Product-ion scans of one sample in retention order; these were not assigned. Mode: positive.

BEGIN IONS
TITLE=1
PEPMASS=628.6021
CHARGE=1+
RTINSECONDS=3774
250.2538 13
262.2534 100
263.2570 6
264.2689 18
280.2640 21
END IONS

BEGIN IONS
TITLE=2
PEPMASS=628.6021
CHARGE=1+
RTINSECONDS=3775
262.3040 73
264.2848 13
280.2934 6
411.3528 5
598.6143 18
610.6102 100
END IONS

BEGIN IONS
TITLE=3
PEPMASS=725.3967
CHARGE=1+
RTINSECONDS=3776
333.3564 29
339.9816 24
351.3369 100
708.3496 49
END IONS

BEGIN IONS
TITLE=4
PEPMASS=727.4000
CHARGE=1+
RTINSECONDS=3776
208.2608 4
333.3890 36
340.0450 22
341.0761 19
342.0261 33
708.6060 13
709.6799 29
710.4698 100
END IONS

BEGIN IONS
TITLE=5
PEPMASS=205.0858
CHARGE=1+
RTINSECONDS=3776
97.0730 100
125.0898 81
194.1555 97
END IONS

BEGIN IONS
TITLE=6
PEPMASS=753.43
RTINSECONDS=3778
362.3579 24
364.3673 39
365.3152 31
389.3412 24
390.2829 31
392.3940 100
393.3245 81
696.6470 31
734.7097 44
735.6731 95
END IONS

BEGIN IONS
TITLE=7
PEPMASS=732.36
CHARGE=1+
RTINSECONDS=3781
184.0614 100
475.4697 30
476.5110 18
573.6612 16
574.6312 11
673.7998 6
675.6749 11
676.8760 9
713.9102 30
714.7684 21
END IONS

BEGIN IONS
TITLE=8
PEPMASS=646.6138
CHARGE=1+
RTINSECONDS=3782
555.6282 5
573.5508 4
591.4660 10
611.6569 6
629.6311 100
630.6162 6
END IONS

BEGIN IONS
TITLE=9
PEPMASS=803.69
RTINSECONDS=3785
184.0654 100
185.0493 24
186.0712 6
662.7105 5
761.7566 4
784.8420 8
785.8111 30
END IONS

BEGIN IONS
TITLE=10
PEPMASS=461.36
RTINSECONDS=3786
85.1106 46
99.1151 60
141.0937 98
149.1070 14
155.1571 66
289.1461 100
303.1534 93
307.2803 50
321.2385 50
443.4144 29
END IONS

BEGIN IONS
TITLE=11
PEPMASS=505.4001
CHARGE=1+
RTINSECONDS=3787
123.0784 9
137.1413 9
151.1330 12
282.2282 6
379.4386 6
446.6576 8
447.5486 5
449.4666 6
486.5130 12
487.5722 100
END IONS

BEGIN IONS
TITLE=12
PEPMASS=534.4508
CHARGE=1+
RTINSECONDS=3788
296.2835 10
338.3790 10
394.4506 9
450.5310 7
478.3939 14
488.7376 7
498.7327 12
515.8430 15
516.6010 100
517.3801 14
END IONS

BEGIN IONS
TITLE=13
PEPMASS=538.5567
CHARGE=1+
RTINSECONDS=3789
95.0854 12
123.1170 17
239.2374 47
267.2683 50
282.2790 13
282.3161 17
298.3116 18
300.3274 16
464.5186 26
520.5443 100
END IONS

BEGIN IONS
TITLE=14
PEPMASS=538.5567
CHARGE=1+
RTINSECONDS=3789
123.0876 6
167.1242 7
464.5528 5
485.5077 12
503.4723 100
520.6040 40
521.5289 45
END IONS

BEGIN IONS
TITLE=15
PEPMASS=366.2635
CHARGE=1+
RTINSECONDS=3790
124.1505 18
168.2192 28
240.3040 23
254.2923 19
268.2928 20
296.3552 24
310.2288 22
321.2443 24
322.3538 29
348.4232 100
END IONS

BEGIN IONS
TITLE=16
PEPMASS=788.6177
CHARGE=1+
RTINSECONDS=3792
184.0430 100
368.3522 7
603.5581 46
647.6313 93
749.6281 7
750.6857 7
770.8013 5
END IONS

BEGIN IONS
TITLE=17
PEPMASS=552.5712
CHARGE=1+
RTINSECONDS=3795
296.3423 14
297.3036 5
367.3622 4
409.4399 4
452.5285 4
496.3147 8
506.5740 5
517.5217 14
534.6531 52
535.5480 100
END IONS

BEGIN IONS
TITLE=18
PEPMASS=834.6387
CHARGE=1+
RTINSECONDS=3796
93.0698 4
95.0855 6
107.0856 4
121.1013 6
184.0737 17
348.3630 13
389.3059 100
391.3211 4
446.3399 21
747.4924 5
END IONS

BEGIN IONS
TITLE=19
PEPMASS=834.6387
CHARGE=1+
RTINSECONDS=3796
389.3488 28
444.3731 4
446.3580 100
693.6959 5
816.7375 14
END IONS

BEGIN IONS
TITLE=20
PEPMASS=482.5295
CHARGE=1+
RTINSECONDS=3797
170.1908 9
226.2535 13
254.2849 10
268.3004 10
282.3160 3
296.3316 14
324.3631 3
352.3946 9
464.5196 14
482.5304 100
END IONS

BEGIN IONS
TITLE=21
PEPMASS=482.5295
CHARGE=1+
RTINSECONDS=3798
170.1972 6
226.2888 14
268.3233 12
296.3369 22
352.4260 17
464.5701 100
465.5565 41
END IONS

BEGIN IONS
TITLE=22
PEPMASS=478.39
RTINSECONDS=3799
109.1187 15
111.0951 11
123.1091 28
165.1537 16
432.2925 14
433.3045 42
447.4200 11
459.5398 33
460.5222 100
461.4514 32
END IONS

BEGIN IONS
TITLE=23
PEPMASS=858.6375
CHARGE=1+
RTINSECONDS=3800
91.0541 8
93.0698 7
105.0700 6
119.0857 7
131.0858 7
133.1015 5
184.0738 19
376.3944 19
385.2747 100
474.3715 30
END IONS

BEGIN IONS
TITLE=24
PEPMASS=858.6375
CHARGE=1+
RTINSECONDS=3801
385.2875 20
474.3760 100
840.7071 12
END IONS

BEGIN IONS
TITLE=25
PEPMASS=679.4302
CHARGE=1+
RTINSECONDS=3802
511.3044 6
567.3488 43
623.4270 100
660.7885 8
661.7582 23
662.7532 4
END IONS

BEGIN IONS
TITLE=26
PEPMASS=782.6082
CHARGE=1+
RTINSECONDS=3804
363.2867 20
391.4543 30
392.3242 63
420.3284 100
601.6846 7
641.6327 11
723.5786 8
738.6248 22
739.6099 14
764.6807 24
END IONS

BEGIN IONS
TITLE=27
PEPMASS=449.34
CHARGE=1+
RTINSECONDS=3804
141.0949 41
143.1779 9
149.0957 5
289.2459 12
290.1689 42
291.1467 42
308.1711 16
309.2309 12
413.4374 8
431.4422 100
END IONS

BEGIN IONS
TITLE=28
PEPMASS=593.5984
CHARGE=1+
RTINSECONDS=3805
267.2613 6
295.2616 9
309.3365 44
310.2965 19
323.3365 7
327.3409 15
338.2916 8
557.7028 6
575.6165 39
576.6129 100
END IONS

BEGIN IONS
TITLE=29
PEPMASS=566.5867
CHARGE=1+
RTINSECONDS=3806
267.2686 100
300.3265 5
312.3265 12
548.5775 20
566.5874 37
END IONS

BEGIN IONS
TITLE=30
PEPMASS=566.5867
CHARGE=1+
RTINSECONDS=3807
267.3064 100
298.3670 5
312.3597 16
548.6833 46
549.6274 5
END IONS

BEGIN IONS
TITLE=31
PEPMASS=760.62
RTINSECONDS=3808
184.0737 100
313.2746 6
314.2776 9
367.3216 8
368.3248 14
369.3281 9
395.3531 6
396.3562 12
397.3593 8
619.6039 7
END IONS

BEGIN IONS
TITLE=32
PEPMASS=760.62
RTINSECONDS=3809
184.1029 34
364.3094 24
365.3025 28
392.3340 29
393.3240 39
394.3345 20
447.3785 29
448.3658 20
619.6458 100
742.6849 31
END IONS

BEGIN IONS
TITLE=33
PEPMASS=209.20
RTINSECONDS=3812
149.0196 100
167.0427 61
191.0353 91
END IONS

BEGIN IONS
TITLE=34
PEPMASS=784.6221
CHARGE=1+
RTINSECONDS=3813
184.0738 13
311.2588 10
313.2746 13
339.2899 67
367.3215 16
390.2775 16
393.3372 10
395.3528 100
421.3685 12
446.3401 11
END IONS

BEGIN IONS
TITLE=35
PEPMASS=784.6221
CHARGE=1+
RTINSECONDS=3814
339.3488 14
390.3586 100
392.3771 11
395.4592 32
418.3890 16
446.4112 83
472.4271 18
474.4207 15
643.7005 23
766.7469 31
END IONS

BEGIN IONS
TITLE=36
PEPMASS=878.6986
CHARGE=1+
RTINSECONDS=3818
184.0372 100
185.0381 4
311.3277 5
312.3251 4
737.6668 19
819.7271 6
861.0366 5
END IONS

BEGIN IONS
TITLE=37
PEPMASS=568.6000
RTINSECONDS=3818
267.2690 16
268.2723 18
269.2756 4
296.3309 2
299.3143 2
312.3268 2
313.3301 3
549.5809 8
550.5879 3
568.6015 100
END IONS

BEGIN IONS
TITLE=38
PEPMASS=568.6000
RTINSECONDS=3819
267.2892 96
268.2827 100
296.3562 24
299.3477 13
300.3642 22
301.3603 16
312.2860 14
313.3445 15
549.6617 61
550.6580 47
END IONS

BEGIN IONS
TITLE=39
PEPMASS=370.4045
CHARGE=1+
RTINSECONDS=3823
132.1449 100
254.2733 24
258.2277 39
281.9990 18
309.3535 36
312.2014 28
314.2844 51
END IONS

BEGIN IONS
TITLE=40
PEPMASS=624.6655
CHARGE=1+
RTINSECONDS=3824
296.3319 3
297.3351 1
300.3271 1
312.3271 1
352.3951 1
368.3895 3
588.6472 1
606.6567 6
607.6597 2
624.6656 100
END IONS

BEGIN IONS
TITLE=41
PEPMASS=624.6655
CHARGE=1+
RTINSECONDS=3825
368.4377 11
588.7717 10
605.7646 5
606.8089 100
607.7689 34
END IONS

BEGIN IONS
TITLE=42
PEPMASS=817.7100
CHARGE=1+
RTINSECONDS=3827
184.0337 100
185.0267 28
186.0558 8
799.7353 34
END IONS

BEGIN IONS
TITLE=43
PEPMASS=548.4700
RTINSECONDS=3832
282.3470 7
310.3661 13
474.8958 7
475.5155 20
492.5582 21
512.5965 6
520.6336 7
529.6807 14
530.5874 100
531.5138 26
END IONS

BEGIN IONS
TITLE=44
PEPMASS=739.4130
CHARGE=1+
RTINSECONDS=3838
340.0017 27
347.3522 34
365.3442 100
614.7192 4
722.2729 44
END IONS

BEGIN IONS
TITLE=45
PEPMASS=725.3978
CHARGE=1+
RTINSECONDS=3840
333.3731 31
339.9627 25
351.3112 100
352.0286 4
364.2391 7
669.5555 10
706.6956 13
707.7873 37
708.5021 33
END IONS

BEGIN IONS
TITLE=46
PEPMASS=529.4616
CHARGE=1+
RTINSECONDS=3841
147.0444 25
165.0549 100
175.1120 7
203.1070 22
221.1176 65
259.1696 43
END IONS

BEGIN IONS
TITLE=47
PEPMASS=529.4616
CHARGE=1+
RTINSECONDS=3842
203.1293 6
221.1389 12
259.2139 100
277.2020 8
473.4305 54
END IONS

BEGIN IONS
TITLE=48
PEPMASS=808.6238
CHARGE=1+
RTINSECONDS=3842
91.0541 26
93.0697 19
95.0854 22
105.0698 21
119.0856 27
133.1013 21
184.0736 100
350.3784 74
361.2741 37
448.3553 29
END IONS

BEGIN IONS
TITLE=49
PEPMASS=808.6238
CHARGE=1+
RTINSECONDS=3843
361.2670 17
420.3313 4
448.3307 100
667.6584 4
790.6932 11
END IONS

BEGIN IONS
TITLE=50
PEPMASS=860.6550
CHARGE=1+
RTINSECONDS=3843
91.0541 5
93.0697 6
95.0855 6
119.0856 5
121.1013 5
184.0737 6
309.2792 20
376.3942 13
387.2898 100
474.3712 22
END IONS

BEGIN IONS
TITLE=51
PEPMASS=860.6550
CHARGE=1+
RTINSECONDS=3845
309.2917 4
387.3383 26
474.4210 100
500.4377 9
719.7573 8
842.7817 13
END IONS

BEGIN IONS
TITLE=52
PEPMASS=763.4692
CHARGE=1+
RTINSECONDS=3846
184.0462 6
322.0007 21
389.3880 50
407.4240 100
745.6542 8
746.4761 22
END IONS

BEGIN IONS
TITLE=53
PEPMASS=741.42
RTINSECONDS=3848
342.0955 30
347.3691 62
365.4221 97
366.4095 70
367.4342 81
467.4340 74
468.4742 100
566.8036 34
723.7679 88
724.3756 79
END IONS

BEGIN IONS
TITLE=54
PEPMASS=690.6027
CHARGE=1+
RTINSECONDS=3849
315.3352 5
341.3431 17
389.3333 13
655.6517 17
673.6615 100
END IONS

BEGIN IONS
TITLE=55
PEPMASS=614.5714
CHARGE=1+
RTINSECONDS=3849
264.3093 7
313.2620 55
341.2990 55
550.6078 7
551.6293 72
558.4760 11
579.5895 100
595.6224 8
596.7623 18
597.5640 28
END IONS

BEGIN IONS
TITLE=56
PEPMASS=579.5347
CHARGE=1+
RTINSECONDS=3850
95.0855 30
97.1011 13
109.1013 23
111.1169 6
123.1170 14
137.1329 7
151.1484 3
239.2376 12
267.2688 7
579.5356 100
END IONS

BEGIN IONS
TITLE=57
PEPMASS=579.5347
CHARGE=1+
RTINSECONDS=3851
123.1256 14
137.0701 19
151.1015 11
165.1896 9
221.1784 13
239.2028 100
249.2365 17
267.2390 77
561.6155 20
562.6591 14
END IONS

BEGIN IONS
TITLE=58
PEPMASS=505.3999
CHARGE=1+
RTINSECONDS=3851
111.1415 14
151.1927 13
165.1539 11
179.1651 15
193.2236 14
235.2458 13
421.5087 9
449.3632 11
487.4695 100
488.5608 22
END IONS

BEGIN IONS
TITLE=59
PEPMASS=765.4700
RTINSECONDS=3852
322.0098 23
323.9803 18
389.4236 49
390.4326 33
391.4381 39
407.3926 100
408.4340 58
409.4425 88
747.7025 23
748.4786 50
END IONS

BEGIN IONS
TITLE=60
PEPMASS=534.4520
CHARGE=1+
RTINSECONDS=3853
268.2741 73
284.3444 8
296.3273 18
422.4783 8
476.5337 10
492.5618 9
498.5765 11
499.4513 40
516.4534 100
517.3763 24
END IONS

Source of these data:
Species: Homo sapiens
Acquired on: LTQ Orbitrap Velos
Preparation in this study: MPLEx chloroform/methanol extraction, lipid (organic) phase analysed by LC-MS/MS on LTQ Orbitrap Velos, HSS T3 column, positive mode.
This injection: method: lipidomics, positive mode, HSS T3 column, LTQ Orbitrap Velos; time: 36 h; extract: MPLEx chloroform phase (lipids); material: primary human microvascular endothelial cells; treatment: mock infection
Data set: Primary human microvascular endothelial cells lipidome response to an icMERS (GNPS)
